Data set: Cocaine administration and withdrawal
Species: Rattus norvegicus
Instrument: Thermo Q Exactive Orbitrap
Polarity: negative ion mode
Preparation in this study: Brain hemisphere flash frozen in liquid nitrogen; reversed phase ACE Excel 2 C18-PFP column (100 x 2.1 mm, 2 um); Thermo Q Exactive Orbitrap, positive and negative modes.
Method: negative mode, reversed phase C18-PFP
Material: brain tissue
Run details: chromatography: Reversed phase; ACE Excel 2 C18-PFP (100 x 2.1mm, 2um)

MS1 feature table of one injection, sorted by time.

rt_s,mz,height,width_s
363,813.2,7.9e3,3
363,674.7,3.8e4,13
363,646.6,3.7e4,21
363,781.9,3.5e4,5
363,675.7,3.2e4,6
363,818.0,2.3e4,2
363,902.6,2.0e4,2
363,819.4,2.0e4,3
363,594.6,1.9e4,2
363,291.3,1.9e4,6
363,764.5,1.7e4,13
363,391.5,1.6e4,4
363,904.2,1.6e4,9
363,911.3,1.1e4,3
363,379.2,1.1e4,6
363,668.1,1.1e4,4
363,711.0,1.0e4,3
363,357.0,1.0e4,4
363,720.6,9.6e3,9
363,275.3,8.8e3,16
363,472.5,8.4e3,4
363,910.5,8.4e3,5
363,816.9,8.3e3,3
363,836.0,8.2e3,2
363,822.3,7.8e3,8
363,509.5,7.2e3,2
363,834.6,2.5e4,3
363,842.4,2.3e4,3
363,273.2,1.3e4,4
363,603.3,1.3e4,2
363,607.9,1.2e4,4
363,794.1,1.1e4,2
363,585.2,9.8e3,4
363,857.8,9.7e3,4
363,915.4,8.9e3,3
363,983.1,8.8e3,2
363,406.6,6.8e3,3
363,922.5,6.6e3,3
364,636.0,4.3e4,10
364,656.9,3.6e4,5
364,284.4,2.1e4,9
364,695.4,1.7e4,4
364,848.4,1.4e4,8
364,606.8,1.2e4,2
364,328.2,1.2e4,4
364,477.5,1.2e4,6
364,847.6,1.1e4,6
364,972.0,1.0e4,6
364,449.5,8.4e3,5
364,506.4,3.7e4,3
364,807.4,3.3e4,6
364,805.2,3.2e4,3
364,820.2,2.5e4,5
364,801.5,2.0e4,3
364,508.5,1.4e4,4
364,631.8,1.3e4,6
364,696.0,1.2e4,3
364,825.3,1.1e4,7
364,673.5,1.1e4,3
364,729.7,9.8e3,10
364,799.3,9.6e3,2
364,858.8,9.5e3,2
364,881.9,8.9e3,2
364,943.5,7.9e3,7
364,935.7,7.4e3,5
364,707.4,6.9e3,6
365,570.1,2.5e4,3
365,327.3,2.3e4,4
365,856.0,2.2e4,12
365,741.9,1.3e4,3
365,814.0,1.2e4,6
365,936.7,1.2e4,3
365,480.5,1.2e4,6
365,974.7,1.1e4,3
365,668.6,9.6e3,8
365,995.0,8.8e3,5
365,430.9,7.9e3,2
365,735.1,7.6e3,3
365,249.2,7.0e3,8
365,782.2,4.2e4,3
365,894.7,3.5e4,10
365,743.6,3.4e4,10
365,609.0,2.9e4,11
365,736.5,2.9e4,7
365,517.5,2.8e4,3
365,846.2,2.7e4,12
365,953.3,2.1e4,5
365,819.2,2.1e4,3
365,834.4,1.9e4,12
365,930.1,1.6e4,6
365,869.9,1.6e4,4
365,433.4,1.5e4,3
365,854.4,1.4e4,9
365,914.6,1.2e4,3
365,765.4,1.2e4,7
365,652.6,1.1e4,7
365,738.6,1.1e4,5
365,828.2,1.1e4,5
365,909.2,1.1e4,6
365,715.6,1.1e4,10
365,357.3,1.1e4,3
365,836.7,9.4e3,3
365,993.6,8.4e3,2
365,676.6,8.3e3,3
365,422.5,8.1e3,4
366,662.6,3.2e4,6
366,808.2,2.9e4,12
366,761.7,2.5e4,13
366,763.5,2.2e4,10
366,948.4,2.2e4,3
366,907.4,2.2e4,2
366,889.1,2.0e4,5
366,629.4,1.7e4,11
366,903.0,1.4e4,3
366,250.3,1.1e4,3
366,733.7,9.4e3,7
366,900.1,9.0e3,3
366,939.9,9.0e3,4
366,361.3,8.7e3,3
366,961.5,7.8e3,3
366,815.7,7.5e3,4
366,667.5,7.5e3,5
366,228.7,7.3e3,4
366,616.7,6.5e3,5
366,325.0,2.6e4,3
366,914.1,1.8e4,5
366,431.3,1.7e4,2
366,701.8,1.2e4,9
366,697.2,1.0e4,3
366,785.5,9.8e3,4
366,783.8,6.9e3,3
366,519.6,6.4e3,7
366,384.7,4.0e4,3
366,402.3,2.6e4,3
366,871.9,2.6e4,9
366,944.4,1.1e4,10
366,992.0,9.6e3,3
366,640.8,8.5e3,3
366,383.4,6.6e3,3
366,406.4,5.9e3,4
367,340.8,4.2e4,3
367,385.0,2.8e4,4
367,950.3,2.0e4,2
367,694.6,1.8e4,6
367,953.9,1.6e4,2
367,533.4,1.4e4,4
367,801.2,1.4e4,12
367,821.3,1.4e4,4
367,956.5,1.1e4,3
367,654.4,1.0e4,10
367,913.6,9.8e3,7
367,690.8,7.5e3,2
367,551.5,7.3e3,7
367,852.0,7.3e3,3
367,373.7,5.8e3,4
367,663.1,1.8e4,6
367,859.7,1.6e4,4
367,879.5,1.4e4,3
367,878.5,1.2e4,6
367,353.7,1.2e4,3
367,821.8,1.1e4,7
367,703.6,1.1e4,5
367,882.9,9.8e3,3
367,296.6,8.4e3,2
367,682.9,8.3e3,10
367,771.0,6.6e3,3
367,710.4,6.6e3,2
368,886.6,4.3e4,6
368,826.1,2.3e4,11
368,867.8,1.9e4,6
368,762.7,1.7e4,14
368,740.8,1.5e4,7
368,835.3,1.3e4,3
368,965.3,1.3e4,2
368,787.5,1.2e4,5
368,611.3,7.0e3,3
368,698.7,6.2e3,4
368,832.6,5.3e4,13
368,872.3,3.2e4,4
368,301.3,1.8e4,10
368,860.3,1.7e4,6
368,785.2,1.6e4,2
368,608.3,1.5e4,8
368,999.6,1.2e4,4
368,869.2,1.1e4,7
368,695.6,1.1e4,5
368,824.4,1.1e4,4
368,949.8,1.0e4,3
368,929.5,1.0e4,9
368,815.2,1.0e4,8
368,696.7,9.3e3,4
368,839.8,9.2e3,4
368,946.4,8.0e3,5
368,912.3,7.8e3,5
368,671.8,7.6e3,7
368,986.3,7.2e3,4
368,526.7,7.2e3,2
368,795.6,6.4e3,2
368,923.8,6.4e3,8
369,936.2,5.2e4,4
